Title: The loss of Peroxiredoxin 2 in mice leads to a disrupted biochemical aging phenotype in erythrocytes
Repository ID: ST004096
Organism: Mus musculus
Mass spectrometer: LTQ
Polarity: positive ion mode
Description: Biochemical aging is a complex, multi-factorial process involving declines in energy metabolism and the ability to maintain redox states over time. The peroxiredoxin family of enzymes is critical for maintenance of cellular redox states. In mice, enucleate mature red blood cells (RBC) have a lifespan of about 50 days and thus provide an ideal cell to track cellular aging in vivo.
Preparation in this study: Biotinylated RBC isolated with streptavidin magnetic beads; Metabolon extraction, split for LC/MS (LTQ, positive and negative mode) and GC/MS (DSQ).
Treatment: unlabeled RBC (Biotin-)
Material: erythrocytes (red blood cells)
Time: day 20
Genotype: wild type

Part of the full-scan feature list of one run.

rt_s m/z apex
214 599.9 2.0e4
214 563.2 1.9e4
214 613.6 1.6e4
214 429.2 1.5e4
214 430.5 1.5e4
214 388.5 1.5e4
214 537.4 1.3e4
214 459.6 1.3e4
214 351.2 1.1e4
214 597.0 8.0e4
214 359.5 7.1e4
214 424.2 6.4e4
214 425.2 6.0e4
214 219.1 5.0e4
214 448.9 4.5e4
214 592.8 4.1e4
214 427.2 4.0e4
214 577.9 3.8e4
214 431.1 3.4e4
214 380.9 3.1e4
214 309.0 2.1e4
214 604.9 2.0e4
214 336.3 1.9e4
214 281.1 1.8e4
214 374.8 1.8e4
214 456.9 1.6e4
214 450.5 1.5e4
214 398.4 1.4e4
214 355.2 1.3e4
214 444.2 1.3e4
214 759.9 1.2e4
214 333.0 1.1e4
215 463.9 6.4e4
215 311.1 2.9e4
215 422.2 2.8e4
215 289.1 2.7e4
215 105.1 2.6e4
215 308.3 1.6e4
215 291.1 1.4e4
215 337.0 1.4e4
215 328.3 1.3e4
215 600.8 1.3e4
215 565.3 1.3e4
215 253.9 1.2e4
215 405.0 1.2e4
215 348.4 1.2e4
215 520.2 1.1e4
215 421.2 1.0e4
215 357.2 4.0e4
215 329.6 3.9e4
215 296.8 2.7e4
215 311.9 2.7e4
215 226.1 2.3e4
215 591.3 1.4e4
215 696.3 1.1e4
215 297.7 2.9e4
215 696.5 1.8e4
215 295.3 1.4e4
215 340.6 1.1e4
216 164.1 5.6e4
216 364.2 4.0e4
216 212.1 3.9e4
216 261.2 1.3e4
216 466.2 1.2e4
217 300.2 2.2e4
217 322.3 1.1e4
217 343.2 4.5e4
217 344.2 1.8e4
217 805.2 1.3e4
217 810.0 1.3e4
218 191.1 2.7e4
218 408.7 2.0e4
218 342.4 1.5e4
218 345.3 1.0e4
218 190.0 8.1e4
218 329.2 1.3e4
219 379.2 4.5e4
219 378.1 3.4e4
219 377.3 1.9e4
219 463.9 5.3e4
219 224.0 3.5e4
219 386.3 2.1e4
219 371.0 1.4e4
220 329.9 2.8e4
220 145.1 2.5e4
220 804.8 1.3e4
220 124.1 8.7e4
220 114.2 5.0e4
221 412.7 2.4e4
222 330.3 1.2e4
222 810.4 2.0e4
223 401.3 5.5e4
223 319.0 4.2e4
223 408.4 4.3e4
223 176.1 3.2e4
224 408.6 3.5e4
224 267.2 1.5e4
224 345.2 1.8e4
225 184.1 4.9e4
225 143.2 3.3e4
225 160.2 2.8e4
225 439.1 1.3e4
225 440.0 1.3e4
226 410.2 4.1e4
226 121.2 2.2e4
226 240.1 5.5e4
226 236.1 1.8e4
227 321.2 6.1e4
227 423.2 3.3e4
227 424.0 2.1e4
227 415.0 1.8e4
227 262.1 1.4e4
227 270.2 1.3e4
227 565.9 1.1e4
227 300.0 3.5e4
227 430.1 3.3e4
227 297.2 2.5e4
227 283.1 2.2e4
227 407.2 2.2e4
227 312.1 1.8e4
227 293.1 1.7e4
227 433.1 1.6e4
227 416.2 1.1e4
227 190.0 7.2e4
227 299.0 6.1e4
227 312.9 5.0e4
227 298.2 3.2e4
227 284.0 2.3e4
227 282.0 2.0e4
227 290.0 2.0e4
227 266.0 2.0e4
227 295.2 1.9e4
227 429.3 1.8e4
227 257.2 1.6e4
227 292.0 1.6e4
227 399.1 1.6e4
227 363.2 1.3e4
227 414.4 1.2e4
227 294.0 1.2e4
227 566.4 1.1e4
228 101.2 5.6e4
228 409.2 3.4e4
228 413.1 2.1e4
228 415.6 1.4e4
228 285.3 1.3e4
228 804.6 1.2e4
228 163.1 4.5e4
228 805.2 1.9e4
228 393.2 1.6e4
228 267.1 1.4e4
229 361.2 5.1e4
229 346.2 1.9e4
229 369.3 1.2e4
229 376.2 7.2e4
229 383.3 4.1e4
229 360.2 3.9e4
229 382.3 2.6e4
229 375.3 2.4e4
229 359.2 1.9e4
229 381.3 1.8e4
229 254.1 1.7e4
229 319.1 3.4e4
229 446.0 1.8e4
229 274.1 1.1e4
230 408.6 1.5e4
230 125.2 1.3e4
230 316.1 1.2e4
230 445.2 3.3e4
230 392.1 2.2e4
230 452.4 2.2e4
230 398.2 1.7e4
230 154.2 1.6e4
230 444.0 1.3e4
231 489.5 1.1e4
231 305.1 1.4e4
232 309.1 1.2e4
233 467.4 2.7e4
234 474.4 4.0e4
234 278.3 2.2e4
234 476.7 1.2e4
235 370.4 1.1e4
235 813.0 1.0e4
236 189.1 4.7e4
236 242.1 3.0e4
236 338.0 1.1e4
236 489.3 2.6e4
236 496.6 2.3e4
236 306.2 1.2e4
236 620.5 1.0e4
237 321.0 7.9e4
237 304.2 3.7e4
237 326.3 3.5e4
237 413.1 2.4e4
237 403.3 1.8e4
237 327.2 1.8e4
237 812.4 1.6e4
237 332.0 1.4e4
237 303.1 7.3e4
237 325.3 6.8e4
237 402.3 2.1e4
237 604.0 1.8e4
237 624.9 1.8e4
237 626.2 1.6e4
237 404.2 1.4e4
237 435.3 1.2e4
237 387.3 1.2e4
238 318.0 7.4e4
238 323.3 3.5e4
238 300.1 3.2e4
238 317.2 2.1e4
238 805.3 2.0e4
238 237.1 1.6e4
238 386.2 1.6e4
238 408.4 1.4e4
238 388.2 1.4e4
238 310.1 1.3e4
238 222.0 4.6e4
238 337.0 1.1e4
238 190.1 7.3e4
238 227.1 5.0e4
238 511.4 3.2e4
238 221.2 2.5e4
239 186.1 8.5e4
239 194.2 5.4e4
239 471.1 4.2e4
239 425.6 2.4e4
239 231.1 2.2e4
239 518.3 2.0e4
239 335.2 1.3e4
239 144.2 1.4e4
239 336.2 1.1e4
240 230.1 3.2e4
240 333.0 1.9e4
241 533.4 2.1e4
241 520.3 2.0e4
241 131.2 2.0e4
241 331.2 1.7e4
241 474.9 1.2e4
241 806.4 1.1e4
241 540.3 1.4e4
241 476.8 1.3e4
241 523.4 1.1e4
243 359.2 3.6e4
243 562.3 2.0e4
243 555.5 2.0e4
243 361.1 1.7e4
244 498.1 1.1e4
244 254.1 2.8e4
244 277.2 1.1e4
245 329.3 2.7e4
245 409.0 2.3e4
245 321.3 1.6e4
245 474.7 1.3e4
245 478.3 6.1e4
246 409.4 2.3e4
246 307.1 1.4e4
246 810.5 3.0e4
246 298.2 2.4e4
246 584.6 1.3e4
246 155.1 3.4e4
247 355.3 1.1e4
247 332.2 1.5e4
248 356.2 4.7e4
248 599.4 2.0e4
248 276.1 1.3e4
248 392.1 1.7e4
248 369.3 1.2e4
249 270.0 3.4e4
249 216.1 3.1e4
249 804.8 1.9e4
249 414.2 1.5e4
249 811.1 7.2e4
249 104.2 6.9e4
249 229.2 4.7e4
249 273.2 4.4e4
249 826.3 4.3e4
249 359.3 3.4e4
249 245.1 3.1e4
249 433.3 2.5e4
249 261.2 2.5e4
249 827.7 2.5e4
249 523.9 2.3e4
249 826.9 2.2e4
249 259.2 2.1e4
249 375.3 2.1e4
249 431.3 1.9e4
249 495.7 1.9e4
249 269.2 1.8e4
249 455.0 1.6e4
249 621.6 1.6e4
249 494.4 1.4e4
249 292.2 1.3e4
249 447.3 1.2e4
249 445.3 1.2e4
249 434.2 1.2e4
249 452.9 1.1e4
250 411.8 4.7e4
250 373.2 2.8e4
250 331.2 2.5e4
250 287.1 2.3e4
250 368.3 1.7e4
250 432.4 1.5e4
250 364.1 1.4e4
250 275.2 1.4e4
250 362.1 1.3e4
250 453.3 1.0e4
250 363.1 1.2e4
250 440.2 1.1e4
250 326.2 1.6e4
250 302.1 1.5e4
251 410.9 6.0e4
251 218.1 4.4e4
251 255.0 4.1e4
251 226.1 3.3e4
251 605.3 2.1e4
251 404.7 1.9e4
251 610.6 1.4e4
251 406.6 1.3e4
251 430.2 1.1e4
252 253.2 2.8e4
252 405.3 1.7e4
252 383.4 1.7e4
252 390.1 3.1e4
252 409.9 3.0e4
252 315.2 1.7e4
252 335.2 1.3e4
253 812.1 3.1e4
253 303.3 1.4e4
253 413.4 1.2e4
253 139.1 2.5e4
253 425.4 1.3e4
253 332.2 1.1e4
254 118.2 2.1e4
254 592.9 5.2e4
254 642.5 1.4e4
254 343.7 1.4e4
254 503.4 1.3e4
254 489.5 1.1e4
254 376.3 1.1e4
254 339.1 1.1e4
254 348.2 1.1e4
254 671.3 6.6e4
254 670.5 4.9e4
254 672.2 4.8e4
254 373.1 3.4e4
254 375.3 2.1e4
255 450.4 1.5e4
256 400.5 1.2e4
256 355.1 3.6e4
256 688.4 2.0e4
256 377.2 1.6e4
256 244.3 1.4e4
256 367.2 1.5e4
257 157.2 4.7e4
257 328.2 1.7e4
257 309.3 1.3e4
257 398.2 1.2e4
257 317.6 1.2e4
257 810.5 3.7e4
257 409.9 2.2e4
257 264.2 1.9e4
257 373.2 1.8e4
257 408.5 1.5e4
257 296.2 1.3e4
257 494.1 1.1e4
258 372.2 2.4e4
258 294.1 1.8e4
258 493.3 1.3e4
258 498.4 1.2e4
258 521.1 1.2e4
258 390.4 1.8e4
258 453.4 1.3e4
259 315.1 1.9e4
259 316.2 1.4e4
259 302.2 4.9e4
259 508.4 2.8e4
259 330.1 2.6e4
259 514.7 1.3e4
259 162.1 2.2e4
259 448.2 1.7e4
259 513.1 1.1e4
259 310.2 1.1e4
259 524.5 1.0e4
260 427.1 2.0e4
260 413.4 1.3e4
260 428.1 1.3e4
260 347.2 1.1e4
260 826.4 1.7e4
260 305.2 1.7e4
260 321.2 1.6e4
260 433.3 1.3e4
261 522.9 2.8e4
261 392.1 1.6e4
261 117.2 2.4e4
261 276.1 1.1e4
261 410.3 4.8e4
261 409.3 2.7e4
261 362.1 1.6e4
261 363.1 1.2e4
261 544.8 1.1e4
